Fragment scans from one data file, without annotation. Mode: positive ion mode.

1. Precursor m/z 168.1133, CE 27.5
m/z	I %
70.066	3
84.081	3
94.066	5
96.069	2
109.076	2
122.060	5
123.086	2
131.084	45
150.055	100
153.090	47
168.113	21

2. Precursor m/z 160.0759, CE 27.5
m/z	I %
132.081	1
160.076	100

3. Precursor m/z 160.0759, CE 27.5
m/z	I %
132.081	1
160.076	100

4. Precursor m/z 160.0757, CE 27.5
m/z	I %
160.076	100

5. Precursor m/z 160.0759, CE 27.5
m/z	I %
117.058	1
132.081	1
160.076	100

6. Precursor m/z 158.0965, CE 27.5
m/z	I %
56.966	1
72.081	1
89.039	1
98.976	12
116.986	4
117.034	1
134.996	1
143.073	1
158.096	100

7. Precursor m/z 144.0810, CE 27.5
m/z	I %
144.081	100

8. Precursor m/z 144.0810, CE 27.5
m/z	I %
117.070	7
144.081	100

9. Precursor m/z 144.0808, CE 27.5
m/z	I %
144.081	100

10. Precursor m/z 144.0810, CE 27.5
m/z	I %
103.055	12
144.081	100

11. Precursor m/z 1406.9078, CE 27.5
m/z	I %
103.055	2
104.063	2
120.081	14
131.049	6
134.096	2
148.112	3
188.107	4
200.107	4
201.115	4
207.149	3
234.112	3
259.180	4
587.323	11
615.318	100

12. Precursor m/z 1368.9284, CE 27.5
m/z	I %
160.076	34
186.092	96
187.099	36
217.134	5
218.142	39
464.255	100

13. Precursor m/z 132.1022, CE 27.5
m/z	I %
86.097	100
132.102	2

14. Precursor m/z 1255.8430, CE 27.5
m/z	I %
160.076	32
186.091	92
187.099	36
217.133	5
218.141	40
464.255	100

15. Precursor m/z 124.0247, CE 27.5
m/z	I %
82.015	17
83.015	69
100.025	22
101.009	38
101.026	100
119.019	59
119.036	19

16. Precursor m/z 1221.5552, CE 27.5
m/z	I %
122.061	4
138.091	9
164.071	33
181.097	11
191.082	7
245.092	14
248.091	4
261.087	50
263.103	33
271.073	7
287.103	33
301.118	54
305.113	38
307.129	9
313.081	18
315.098	8
406.175	11
420.191	4
424.187	10
426.205	12
434.171	22
438.203	11
452.182	51
470.191	8
589.267	51
607.276	76
619.276	43
637.287	100

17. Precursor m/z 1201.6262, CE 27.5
m/z	I %
86.097	6
91.055	2
119.073	3
131.049	6
136.075	3
145.053	3
179.086	4
207.081	4
224.107	17
236.107	4
249.115	2
309.196	8
555.336	3
583.328	100

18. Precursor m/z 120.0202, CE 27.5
m/z	I %
60.959	3
60.996	7
79.007	4
84.012	34
100.025	5
102.022	100
120.020	4

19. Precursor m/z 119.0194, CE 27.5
m/z	I %
60.000	7
78.010	3
83.015	47
100.025	2
101.026	100
119.019	22

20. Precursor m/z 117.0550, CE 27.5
m/z	I %
57.034	100
61.029	19
76.040	11
117.055	29

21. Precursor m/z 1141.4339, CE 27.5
m/z	I %
135.043	2
163.039	16
285.123	8
362.186	2
380.196	5
390.182	2
406.176	45
408.192	13
426.203	6
436.190	3
452.182	94
482.194	4
561.270	6
607.277	19
794.277	2
979.381	9
986.350	3
1141.435	100

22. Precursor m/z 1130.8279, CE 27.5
m/z	I %
84.056	2
114.092	5
197.140	15
339.239	100

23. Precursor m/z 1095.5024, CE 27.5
m/z	I %
122.060	5
138.092	6
164.071	29
174.091	5
181.097	8
191.082	7
245.092	12
248.092	4
259.109	4
261.087	33
263.102	26
271.073	5
287.102	22
301.118	25
305.113	32
307.129	7
313.080	9
406.177	8
408.194	4
426.202	10
434.171	12
438.203	7
452.182	31
468.174	4
589.268	20
607.277	64
619.277	35
637.287	100

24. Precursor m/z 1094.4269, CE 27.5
m/z	I %
105.070	8
121.065	2
133.065	9
137.060	5
149.060	13
150.067	6
151.075	6
153.091	4
165.091	10
167.070	13
177.055	11
179.070	2
181.086	8
193.086	97
209.081	57
211.096	100
223.042	11
542.203	12

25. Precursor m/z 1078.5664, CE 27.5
m/z	I %
160.076	30
186.091	87
187.099	39
217.134	5
218.141	42
464.255	100
1078.565	2

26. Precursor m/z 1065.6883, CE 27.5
m/z	I %
86.097	18
97.065	5
114.091	2
134.060	5
173.165	4
190.123	6
202.122	10
208.133	2
247.144	2
315.208	4
487.364	10
515.359	100

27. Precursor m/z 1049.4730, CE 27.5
m/z	I %
89.108	2
163.039	23
233.129	5
234.112	3
285.123	3
362.187	2
380.197	6
390.182	4
406.176	41
408.192	8
418.177	4
426.202	4
436.188	4
452.182	77
482.194	4
543.262	2
545.276	5
561.271	11
607.277	13
1019.462	5
1049.472	100

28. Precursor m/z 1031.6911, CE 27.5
m/z	I %
86.097	17
104.108	2
125.000	8
184.074	100
236.149	5
512.359	4
520.340	39
1031.692	7

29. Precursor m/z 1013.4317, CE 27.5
m/z	I %
84.056	6
254.113	100
507.220	22

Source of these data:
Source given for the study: Selaginella moellendorffii
MS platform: Q Exactive
Title: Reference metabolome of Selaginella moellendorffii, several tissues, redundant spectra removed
